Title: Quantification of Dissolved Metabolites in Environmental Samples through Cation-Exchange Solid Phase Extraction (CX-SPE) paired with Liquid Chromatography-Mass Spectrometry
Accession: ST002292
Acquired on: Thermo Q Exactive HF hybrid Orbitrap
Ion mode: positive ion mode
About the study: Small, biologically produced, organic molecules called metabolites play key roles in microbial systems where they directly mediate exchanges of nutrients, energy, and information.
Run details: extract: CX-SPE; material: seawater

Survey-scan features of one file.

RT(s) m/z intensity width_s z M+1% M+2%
626 164.107 1.7e4 16 - - -
626 267.003 1.6e4 4 - - -
627 532.440 2.1e4 168 - - -
628 223.038 6.3e4 9 - - -
628 240.065 3.3e4 8 - - -
628 195.077 2.4e4 12 - - -
628 170.118 2.2e4 143 - - -
628 361.603 1.6e4 15 - - -
629 106.053 3.8e4 9 - - -
629 217.089 2.0e4 12 - - -
629 209.154 2.0e4 25 - - -
629 202.180 1.9e4 15 - - -
629 397.398 1.8e4 6 - - -
629 319.055 1.8e4 12 - - -
629 193.002 1.6e4 14 - - -
630 133.063 2.4e4 12 - - -
630 371.093 1.5e4 7 - - -
630 316.015 1.5e4 30 - - -
631 189.087 3.1e4 17 - - -
631 175.072 3.1e4 10 - - -
631 474.145 2.6e4 17 - - -
631 180.102 2.3e4 40 - - -
631 84.058 2.3e4 35 - - -
631 678.997 1.6e4 11 - - -
631 247.140 2.1e4 14 - - -
631 249.124 1.9e4 41 - - -
632 130.098 7.5e4 9 - - -
632 153.114 4.3e4 12 - - -
632 113.083 2.3e4 16 - - -
632 202.108 2.3e4 14 - - -
632 167.129 2.3e4 18 - - -
632 432.239 2.1e4 99 - - -
632 86.072 2.1e4 14 - - -
632 158.129 1.8e4 8 - - -
632 162.113 1.8e4 11 - - -
633 114.103 1.1e5 12 - - -
633 102.067 9.7e4 9 - - -
633 103.087 9.7e4 21 - - -
633 99.092 9.5e4 12 - - -
633 128.119 5.0e4 8 - - -
633 169.109 4.3e4 11 - - -
633 130.134 4.3e4 9 - - -
633 183.124 2.7e4 9 - - -
633 430.024 2.5e4 132 - - -
633 218.139 2.1e4 8 - - -
633 381.110 2.0e4 14 - - -
633 204.124 2.0e4 27 - - -
633 102.075 1.9e4 15 - - -
633 229.200 1.8e4 9 - - -
633 176.140 1.8e4 68 - - -
633 220.119 1.7e4 8 - - -
634 252.025 3.9e4 59 - - -
634 448.194 3.4e4 67 - - -
634 336.181 2.2e4 33 - - -
634 164.093 2.0e4 20 - - -
634 89.108 1.7e4 6 - - -
634 353.207 1.5e4 37 - - -
635 314.018 4.0e4 84 - - -
635 131.163 1.9e4 33 - - -
636 173.129 2.2e4 22 - - -
636 587.250 1.8e4 10 - - -
636 132.077 1.8e4 15 - - -
637 179.056 3.7e4 29 - - -
637 352.047 3.1e4 30 - - -
637 112.072 2.2e4 24 - - -
637 162.076 2.2e4 24 - - -
637 421.201 1.8e4 26 - - -
638 369.102 2.2e4 19 - - -
638 302.306 1.6e4 38 - - -
639 139.098 4.3e4 3 - - -
639 180.113 2.2e4 17 - - -
639 206.103 2.0e4 15 - - -
639 68.050 1.7e4 31 - - -
639 159.113 1.7e4 21 - - -
639 132.066 1.7e4 7 - - -
639 135.067 1.6e4 8 - - -
640 84.081 1.5e4 47 - - -
641 362.024 3.9e4 55 - - -
641 94.042 2.2e4 25 - - -
641 103.956 1.8e4 178 - - -
641 98.985 1.7e4 28 - - -
641 135.056 1.6e4 10 - - -
641 120.081 1.6e4 7 - - -
642 136.022 6.0e4 11 - - -
642 340.042 1.8e4 17 - - -
642 489.991 1.7e4 8 - - -
644 185.129 1.7e4 12 - - -
645 108.081 1.7e4 26 - - -
645 188.129 1.5e4 15 - - -
646 447.692 7.4e4 95 1 20 -
646 202.108 1.8e4 9 - - -
646 140.107 1.6e4 18 - - -
647 146.081 1.8e4 21 - - -
647 150.092 1.7e4 44 - - -
649 217.089 1.7e4 6 - - -
649 397.399 1.7e4 45 - - -
650 102.075 1.8e4 12 - - -
650 184.108 1.7e4 13 - - -
650 198.149 1.6e4 41 - - -
650 177.114 1.6e4 17 - - -
